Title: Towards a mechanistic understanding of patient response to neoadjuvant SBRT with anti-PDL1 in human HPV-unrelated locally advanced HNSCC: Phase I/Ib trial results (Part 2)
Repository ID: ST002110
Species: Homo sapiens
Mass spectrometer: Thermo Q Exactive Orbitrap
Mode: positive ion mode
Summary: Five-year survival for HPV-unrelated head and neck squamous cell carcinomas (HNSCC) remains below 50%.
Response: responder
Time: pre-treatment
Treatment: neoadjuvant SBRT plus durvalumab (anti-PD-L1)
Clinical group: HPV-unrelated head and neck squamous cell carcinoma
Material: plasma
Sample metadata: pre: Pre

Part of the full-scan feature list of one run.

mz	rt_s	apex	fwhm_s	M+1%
171.149	104	3.8e5	70	-
283.174	104	2.7e5	1	-
195.113	104	2.5e5	2	-
254.195	104	1.5e5	1	-
259.013	104	1.0e5	2	-
136.112	104	9.7e4	3	-
100.513	104	9.0e4	52	-
782.816	104	7.4e4	1	-
125.972	104	5.9e4	8	-
166.991	104	4.9e4	8	-
102.535	104	4.7e4	2	-
109.101	104	3.7e4	13	-
242.010	104	4.1e5	2	-
175.954	104	3.6e5	6	-
151.075	104	3.4e5	2	-
286.035	104	3.0e5	1	-
246.006	104	2.6e5	2	-
295.128	104	2.0e5	1	-
287.032	104	1.7e5	2	-
283.013	104	1.6e5	2	-
287.008	104	1.6e5	2	-
89.060	104	1.5e5	9	-
178.990	104	1.4e5	6	-
191.029	104	1.4e5	1	-
510.861	104	1.3e5	1	-
324.216	104	1.2e5	4	-
115.075	104	1.1e5	2	-
283.037	104	9.5e4	1	-
226.038	104	8.2e4	1	-
258.055	104	7.1e4	1	-
164.092	104	7.0e4	2	-
301.140	104	6.1e4	2	-
157.994	104	6.0e4	5	-
167.070	104	3.9e4	3	-
371.019	104	3.6e4	6	-
167.998	105	4.0e5	9	-
201.008	105	2.8e5	8	-
227.175	105	2.7e5	1	-
215.983	105	2.4e5	3	-
270.190	105	1.9e5	1	-
183.010	105	1.8e5	4	-
488.880	105	1.7e5	2	-
227.010	105	1.7e5	6	-
201.109	105	1.7e5	1	-
88.112	105	1.4e5	9	-
199.096	105	1.3e5	2	-
218.978	105	1.3e5	3	-
213.983	105	1.2e5	3	-
158.117	105	1.1e5	2	-
134.060	105	1.1e5	2	-
181.988	105	1.1e5	6	-
83.068	105	1.0e5	5	-
167.106	105	9.8e4	3	-
143.107	105	9.7e4	2	-
91.504	105	9.6e4	5	-
262.164	105	6.4e4	1	-
140.951	105	6.3e4	7	-
112.518	105	6.2e4	4	-
81.070	105	5.4e4	13	-
141.989	105	5.1e4	5	-
130.159	105	3.9e5	1	-
432.279	105	3.1e5	1	-
242.034	105	1.9e5	5	-
217.107	105	1.6e5	11	-
98.013	105	1.3e5	5	-
217.979	105	1.3e5	4	-
153.091	105	1.2e5	4	-
183.020	105	1.1e5	5	-
172.977	105	9.3e4	10	-
150.996	105	8.5e4	5	-
160.983	105	7.6e4	4	-
190.050	105	6.9e4	3	-
186.986	105	6.8e4	8	-
124.956	105	6.5e4	3	-
174.112	105	6.4e4	2	-
122.547	105	6.3e4	3	-
95.060	105	5.6e4	3	-
108.023	105	4.8e4	4	-
192.022	105	4.2e4	3	-
183.149	105	4.1e4	2	-
503.890	105	3.1e5	2	-
645.818	105	1.1e5	2	-
173.081	105	9.1e4	1	-
116.524	105	5.1e4	3	-
132.035	105	4.9e4	3	-
102.034	106	3.9e5	9	-
737.507	106	3.8e5	1	90
664.058	106	3.2e5	1	-
197.128	106	2.4e5	2	-
226.012	106	1.6e5	6	-
213.112	106	1.6e5	1	-
829.945	106	2.4e5	1	-
737.395	106	1.9e5	2	-
130.050	106	1.8e5	1	-
85.078	106	1.7e5	6	-
328.232	106	3.0e5	2	-
231.122	106	2.0e5	2	-
211.115	107	4.0e5	2	-
300.029	107	3.8e5	2	-
462.116	107	3.4e5	1	-
171.138	107	3.3e5	2	-
299.045	107	2.9e5	2	-
141.091	107	2.7e5	2	-
95.085	107	1.2e5	4	-
966.496	107	2.9e5	1	-
416.285	107	2.6e5	1	-
572.765	107	2.2e5	1	-
966.665	107	2.0e5	2	-
969.266	107	1.7e5	2	-
453.170	107	1.6e5	1	-
966.553	107	3.5e5	1	-
185.165	107	3.0e5	1	-
966.609	107	2.8e5	2	-
460.311	107	2.1e5	1	-
363.237	107	1.8e5	2	-
249.070	107	1.2e5	2	-
225.088	108	3.1e5	1	-
281.195	108	2.8e5	1	-
257.167	108	1.8e5	2	-
342.248	108	2.6e5	2	-
325.221	108	1.1e5	1	-
386.274	108	3.1e5	1	-
430.300	108	2.5e5	2	-
204.123	108	1.8e5	2	-
110.522	108	1.5e5	2	-
209.078	108	1.3e5	2	-
126.972	108	1.1e5	3	-
259.153	108	1.0e5	2	-
171.100	108	9.7e4	5	-
232.154	108	9.6e4	2	-
82.537	108	6.8e4	2	-
130.008	108	5.9e4	2	-
252.070	108	5.7e4	2	-
140.951	108	5.4e4	3	-
201.112	109	2.9e5	2	-
207.101	109	1.9e5	2	-
241.104	109	1.8e5	1	-
474.327	109	1.7e5	1	-
161.096	109	1.2e5	1	-
195.101	109	1.1e5	3	-
93.037	109	1.1e5	3	-
140.991	109	1.0e5	3	-
100.511	109	8.2e4	7	-
171.034	109	6.7e4	3	-
155.993	109	6.6e4	5	-
136.087	109	6.1e4	2	-
112.967	109	6.1e4	2	-
257.138	109	5.7e4	3	-
200.972	109	5.5e4	2	-
97.991	109	5.0e4	2	-
134.060	109	2.2e5	2	-
112.519	109	2.1e5	2	-
227.010	109	1.9e5	3	-
167.013	109	1.7e5	3	-
518.352	109	1.6e5	1	-
227.175	109	1.4e5	1	-
240.180	109	1.3e5	1	-
69.045	109	1.3e5	3	-
132.035	109	1.2e5	2	-
200.012	109	1.1e5	4	-
152.995	109	1.1e5	4	-
172.975	109	1.0e5	6	-
562.379	109	9.6e4	1	-
300.216	109	9.5e4	1	-
199.988	109	9.3e4	3	-
182.022	109	8.9e4	2	-
144.957	109	8.8e4	3	-
151.035	109	8.7e4	3	-
166.991	109	6.4e4	4	-
188.978	109	6.3e4	2	-
125.071	109	5.2e4	2	-
184.133	109	5.2e4	2	-
143.959	109	5.1e4	2	-
72.081	109	5.0e4	6	-
164.067	109	4.9e4	4	-
81.520	109	4.8e4	2	-
123.055	109	4.4e4	2	-
153.993	109	3.1e5	4	-
172.133	109	2.8e5	2	-
186.221	109	2.8e5	1	-
195.993	109	2.7e5	4	-
198.017	109	2.6e5	4	-
196.017	109	2.3e5	4	-
139.018	109	1.6e5	3	-
192.976	109	1.2e5	3	-
108.023	109	8.1e4	3	-
399.177	109	7.2e4	1	-
360.967	109	6.8e4	4	-
124.956	109	6.6e4	5	-
219.976	109	6.4e4	2	-
195.020	109	5.5e4	2	-
89.008	109	5.4e4	2	-
215.983	110	4.0e5	3	-
91.006	110	3.8e5	8	-
398.326	110	3.7e5	2	-
186.981	110	3.5e5	3	-
312.216	110	3.2e5	2	-
174.957	110	3.1e5	3	-
226.012	110	2.7e5	3	-
185.114	110	2.5e5	2	-
